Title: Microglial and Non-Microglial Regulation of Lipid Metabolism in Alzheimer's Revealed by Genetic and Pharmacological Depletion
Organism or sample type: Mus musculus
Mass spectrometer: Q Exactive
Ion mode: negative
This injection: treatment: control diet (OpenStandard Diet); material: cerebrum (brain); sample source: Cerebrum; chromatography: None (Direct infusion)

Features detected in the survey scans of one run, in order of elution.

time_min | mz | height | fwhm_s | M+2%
3.65 | 833.927 | 2.3e4 | 4 | -
3.66 | 778.900 | 3.4e4 | 12 | -
3.67 | 606.888 | 2.1e4 | 10 | -
3.72 | 708.934 | 8.2e4 | 5 | -
3.72 | 709.369 | 5.6e4 | 8 | -
3.72 | 593.951 | 2.5e4 | 9 | -
3.72 | 567.534 | 2.4e4 | 7 | -
3.72 | 908.923 | 1.5e5 | 8 | -
3.72 | 593.449 | 1.2e5 | 6 | -
3.72 | 865.500 | 1.1e5 | 8 | -
3.72 | 809.935 | 9.6e4 | 5 | -
3.72 | 790.550 | 9.2e4 | 4 | -
3.72 | 975.919 | 9.1e4 | 5 | -
3.72 | 565.437 | 8.7e4 | 12 | -
3.72 | 578.273 | 7.4e4 | 5 | -
3.72 | 826.432 | 7.3e4 | 8 | -
3.72 | 891.641 | 6.4e4 | 12 | -
3.72 | 974.785 | 5.5e4 | 9 | -
3.72 | 941.802 | 5.0e4 | 3 | -
3.72 | 809.515 | 4.9e4 | 8 | -
3.72 | 650.941 | 4.9e4 | 8 | -
3.72 | 684.539 | 4.7e4 | 5 | -
3.72 | 658.937 | 4.4e4 | 3 | -
3.72 | 976.421 | 4.4e4 | 5 | -
3.72 | 557.309 | 4.2e4 | 8 | -
3.72 | 627.450 | 4.0e4 | 8 | -
3.72 | 863.607 | 3.9e4 | 9 | -
3.72 | 794.545 | 3.9e4 | 4 | -
3.72 | 786.391 | 3.6e4 | 6 | -
3.72 | 828.897 | 3.5e4 | 12 | -
3.72 | 817.933 | 3.3e4 | 5 | -
3.72 | 942.420 | 3.3e4 | 8 | -
3.72 | 808.568 | 3.3e4 | 5 | -
3.72 | 677.448 | 3.2e4 | 5 | -
3.72 | 807.549 | 3.2e4 | 4 | -
3.72 | 567.434 | 3.1e4 | 7 | -
3.72 | 711.902 | 2.8e4 | 7 | -
3.72 | 792.439 | 2.8e4 | 8 | -
3.72 | 974.829 | 2.8e4 | 5 | -
3.72 | 585.486 | 2.8e4 | 2 | -
3.72 | 679.360 | 2.7e4 | 4 | -
3.72 | 568.451 | 2.7e4 | 6 | -
3.72 | 664.346 | 2.6e4 | 3 | -
3.72 | 739.379 | 2.4e4 | 7 | -
3.72 | 795.442 | 2.4e4 | 6 | -
3.72 | 623.296 | 2.2e4 | 3 | -
3.72 | 757.935 | 2.2e4 | 7 | -
3.72 | 944.822 | 2.2e4 | 3 | -
3.74 | 575.946 | 1.3e5 | 5 | -
3.74 | 925.923 | 1.1e5 | 4 | -
3.74 | 790.937 | 9.1e4 | 5 | -
3.74 | 881.516 | 8.5e4 | 5 | -
3.74 | 859.521 | 7.5e4 | 4 | -
3.74 | 663.423 | 6.5e4 | 8 | -
3.74 | 876.428 | 6.3e4 | 9 | -
3.74 | 960.933 | 5.2e4 | 12 | -
3.74 | 990.922 | 4.9e4 | 6 | -
3.74 | 740.940 | 4.5e4 | 8 | -
3.74 | 630.958 | 4.4e4 | 5 | -
3.74 | 938.830 | 4.1e4 | 4 | -
3.74 | 834.485 | 3.9e4 | 12 | -
3.74 | 601.951 | 2.8e4 | 8 | -
3.74 | 695.907 | 2.6e4 | 8 | -
3.74 | 584.355 | 2.4e4 | 8 | -
3.74 | 572.429 | 2.4e4 | 4 | -
3.74 | 997.824 | 2.1e4 | 4 | -
3.75 | 958.919 | 1.3e5 | 5 | -
3.75 | 558.954 | 1.3e5 | 6 | -
3.75 | 916.849 | 1.2e5 | 6 | -
3.75 | 691.943 | 1.2e5 | 6 | -
3.75 | 690.943 | 1.2e5 | 5 | -
3.75 | 591.949 | 1.0e5 | 4 | -
3.75 | 832.547 | 9.9e4 | 8 | -
3.75 | 720.857 | 9.5e4 | 5 | -
3.75 | 972.832 | 9.1e4 | 9 | -
3.75 | 741.941 | 9.0e4 | 5 | -
3.75 | 941.919 | 8.4e4 | 6 | -
3.75 | 776.435 | 8.4e4 | 8 | -
3.75 | 797.531 | 8.0e4 | 8 | -
3.75 | 584.950 | 7.7e4 | 8 | -
3.75 | 752.847 | 7.5e4 | 6 | -
3.75 | 891.923 | 6.9e4 | 5 | -
3.75 | 890.929 | 6.4e4 | 8 | -
3.75 | 834.582 | 6.3e4 | 4 | -
3.75 | 667.943 | 5.5e4 | 6 | -
3.75 | 710.444 | 5.4e4 | 6 | -
3.75 | 836.941 | 5.1e4 | 8 | -
3.75 | 843.432 | 4.9e4 | 4 | -
3.75 | 957.922 | 4.9e4 | 5 | -
3.75 | 926.424 | 4.5e4 | 6 | -
3.75 | 857.929 | 4.5e4 | 8 | -
3.75 | 959.420 | 4.4e4 | 5 | -
3.75 | 609.452 | 4.0e4 | 10 | -
3.75 | 807.499 | 3.9e4 | 9 | -
3.75 | 993.925 | 3.8e4 | 8 | -
3.75 | 760.440 | 3.7e4 | 4 | -
3.75 | 692.444 | 3.3e4 | 5 | -
3.75 | 742.442 | 3.3e4 | 9 | -
3.75 | 551.954 | 3.1e4 | 16 | -
3.75 | 759.435 | 3.0e4 | 6 | -
